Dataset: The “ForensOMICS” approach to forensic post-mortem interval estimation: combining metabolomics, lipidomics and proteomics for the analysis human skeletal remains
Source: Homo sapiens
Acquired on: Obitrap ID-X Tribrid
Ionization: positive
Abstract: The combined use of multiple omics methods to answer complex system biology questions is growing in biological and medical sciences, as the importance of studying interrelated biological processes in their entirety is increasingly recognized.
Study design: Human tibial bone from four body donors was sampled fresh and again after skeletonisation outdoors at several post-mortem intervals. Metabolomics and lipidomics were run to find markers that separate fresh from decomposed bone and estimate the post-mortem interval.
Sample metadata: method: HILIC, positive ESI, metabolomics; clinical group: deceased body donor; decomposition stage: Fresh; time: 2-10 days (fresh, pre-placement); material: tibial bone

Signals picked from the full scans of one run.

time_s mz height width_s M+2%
184 156.1125 3.4e5 3 -
184 264.0945 9.1e4 5 -
184 340.2585 2.8e5 4 -
184 355.1966 2.3e5 4 -
184 394.2055 1.9e5 4 -
184 398.2390 1.7e5 6 -
184 186.0865 1.6e5 5 -
184 372.2234 1.6e5 4 -
184 242.1126 1.2e5 5 -
184 357.2116 1.1e5 7 -
184 122.0959 8.8e4 10 -
184 292.1259 8.6e4 11 -
184 337.1858 7.1e4 5 -
185 384.2950 6.0e4 9 -
186 230.1741 3.2e5 4 -
186 313.1854 3.2e5 9 -
186 300.1542 3.1e5 3 -
186 313.1495 2.9e5 3 -
186 666.3882 2.9e5 5 -
186 399.2228 2.6e5 4 -
186 296.1593 2.5e5 5 -
186 140.0700 2.5e5 6 -
186 367.1969 2.4e5 9 -
186 449.2381 2.3e5 4 -
186 992.7418 2.2e5 2 -
186 799.5552 2.2e5 2 -
186 383.2396 2.2e5 3 -
186 652.4131 2.1e5 3 -
186 710.4139 2.1e5 5 -
186 167.0808 2.0e5 5 -
186 112.0751 1.8e5 6 -
186 328.1854 1.7e5 3 -
186 157.0965 1.7e5 6 -
186 161.1067 1.5e5 3 -
186 296.1228 1.5e5 5 -
186 213.1226 1.4e5 5 -
186 298.1386 1.4e5 6 -
186 229.1901 1.3e5 2 -
186 640.5334 1.3e5 5 -
186 879.6084 1.3e5 5 -
186 427.2175 1.2e5 5 -
186 258.1438 1.1e5 5 -
186 381.2125 1.1e5 17 -
186 272.1593 1.1e5 6 -
186 339.2017 1.1e5 8 -
186 754.4395 1.0e5 5 -
186 201.1226 1.0e5 3 -
186 861.6671 9.9e4 4 -
186 568.7326 9.7e4 5 -
186 136.1115 9.6e4 6 -
186 181.1077 9.3e4 3 -
186 212.1385 9.2e4 6 -
186 322.1373 9.0e4 5 -
186 266.1489 9.0e4 2 -
186 656.5281 8.7e4 10 -
186 328.1964 8.7e4 3 -
186 312.1905 8.7e4 6 -
186 699.4377 8.5e4 6 -
186 295.1387 8.4e4 5 -
186 367.1600 8.2e4 9 -
186 269.1121 8.1e4 4 -
186 877.6611 8.0e4 3 -
186 180.1012 8.0e4 9 -
186 395.1908 7.3e4 9 -
186 124.0751 7.1e4 8 -
186 326.1698 6.9e4 2 -
186 252.1327 6.6e4 12 -
186 844.0814 6.5e4 6 -
186 151.0496 6.4e4 3 -
186 151.1223 6.1e4 5 -
186 228.0970 5.8e4 9 -
187 507.2406 2.9e5 3 -
187 309.1524 1.6e5 5 -
187 421.2050 1.5e5 3 -
187 261.0948 1.3e5 3 -
187 192.1375 1.3e5 9 -
187 149.0703 9.1e4 9 -
187 268.1644 8.7e4 6 -
187 137.0704 8.0e4 6 -
187 222.0863 7.8e4 4 -
187 229.1173 7.4e4 7 -
187 265.1150 6.6e4 5 -
187 239.1129 6.4e4 4 -
187 195.1120 6.0e4 6 -
188 306.1048 1.4e5 4 -
188 484.2751 6.8e4 8 -
188 153.0652 3.2e5 5 -
188 110.0595 3.0e5 4 -
188 171.0757 2.3e5 5 -
188 185.0913 1.9e5 6 -
188 401.2021 1.2e5 6 -
188 202.1178 7.7e4 5 -
188 152.0700 7.1e4 6 -
188 273.1546 7.0e4 4 -
189 224.0999 3.0e5 5 -
189 184.1073 2.4e5 4 -
189 125.1068 2.2e5 5 -
189 168.0648 1.5e5 4 -
189 142.0492 1.3e5 4 -
189 158.0806 1.3e5 7 -
189 284.1593 1.2e5 10 -
189 194.1168 1.1e5 32 -
189 111.0548 1.0e5 5 -
189 419.3146 9.3e4 9 -
189 113.0704 9.2e4 10 -
189 287.1702 8.9e4 15 -
189 408.2507 8.4e4 8 -
189 176.1022 8.2e4 2 -
189 329.1806 7.4e4 5 -
189 173.0914 6.4e4 6 -
189 254.1489 5.9e4 8 -
189 141.0653 5.9e4 4 -
189 301.1857 5.6e4 5 -
189 269.1233 3.6e5 4 -
189 265.1284 2.3e5 5 -
189 115.1224 2.1e5 5 -
189 291.1052 9.7e4 5 -
189 201.9749 8.7e4 8 -
189 252.0968 8.3e4 6 -
190 213.1702 7.5e4 4 -
191 287.1103 1.6e5 5 -
191 250.0924 9.7e4 4 -
191 130.1333 3.3e5 5 -
191 128.0701 2.8e5 5 -
191 302.1335 2.8e5 4 -
191 314.1698 2.5e5 5 -
191 299.1701 2.4e5 5 -
191 385.2070 2.3e5 8 -
191 240.1333 2.0e5 7 -
191 474.2894 1.5e5 5 -
191 127.0497 1.4e5 5 -
191 292.2107 1.3e5 5 -
191 383.2282 1.2e5 5 -
191 269.1590 1.2e5 5 -
191 496.3024 1.2e5 5 -
191 100.0752 1.1e5 6 -
191 347.1916 1.1e5 4 -
191 336.1521 9.7e4 8 -
191 359.2280 8.3e4 4 -
191 239.1381 8.2e4 5 -
191 452.2767 7.5e4 7 -
191 265.0898 7.3e4 4 -
191 143.0809 6.9e4 6 -
191 383.1917 6.8e4 7 -
191 226.0813 6.7e4 4 -
191 211.1433 6.7e4 5 -
191 202.1066 5.9e4 3 -
191 651.4536 5.9e4 13 -
192 430.2637 1.4e5 7 -
192 324.1154 1.2e5 5 -
192 438.2335 1.1e5 6 -
192 225.1589 5.9e4 6 -
192 178.1219 5.7e4 6 -
192 260.1846 1.9e5 5 -
192 288.1543 1.1e5 7 -
192 214.1542 5.7e4 5 -
193 386.2383 1.6e5 5 -
193 328.1492 1.1e5 5 -
193 518.3152 9.7e4 6 -
193 310.1364 8.8e4 7 -
193 540.3284 6.5e4 11 -
194 341.1800 3.1e5 5 -
194 270.2165 1.5e5 4 -
194 407.1889 1.3e5 6 -
194 241.1286 9.5e4 14 -
194 227.2109 8.2e4 5 -
194 138.1020 6.4e4 3 -
194 398.2390 6.3e4 10 -
194 562.3411 6.2e4 11 -
194 268.2009 5.9e4 6 -
194 380.1902 5.9e4 4 -
195 363.1620 2.5e5 5 -
195 352.2310 1.7e5 4 -
195 328.1854 1.5e5 6 -
195 183.1120 9.8e4 7 -
195 295.1753 9.0e4 6 -
195 410.1702 8.3e4 4 -
195 245.1850 7.0e4 4 -
195 187.1070 6.8e4 5 -
195 420.2209 6.3e4 4 -
195 263.1105 6.1e4 13 -
195 350.1680 6.1e4 6 -
195 222.0840 6.0e4 3 -
195 219.1735 5.6e4 5 -
195 564.2644 2.1e5 5 -
195 153.0652 1.4e5 5 -
195 613.3534 6.4e4 6 -
195 154.0492 5.7e4 3 -
196 128.1428 2.5e5 6 -
196 229.1538 2.4e5 5 -
196 336.1655 7.2e4 5 -
196 115.1224 3.1e5 5 -
196 178.1331 2.8e5 3 -
196 140.0700 2.8e5 6 -
196 252.0735 2.1e5 4 -
196 129.0653 2.1e5 4 -
196 196.1073 2.0e5 5 -
196 463.2266 1.8e5 3 -
196 112.0752 1.5e5 5 -
196 358.1476 1.2e5 4 -
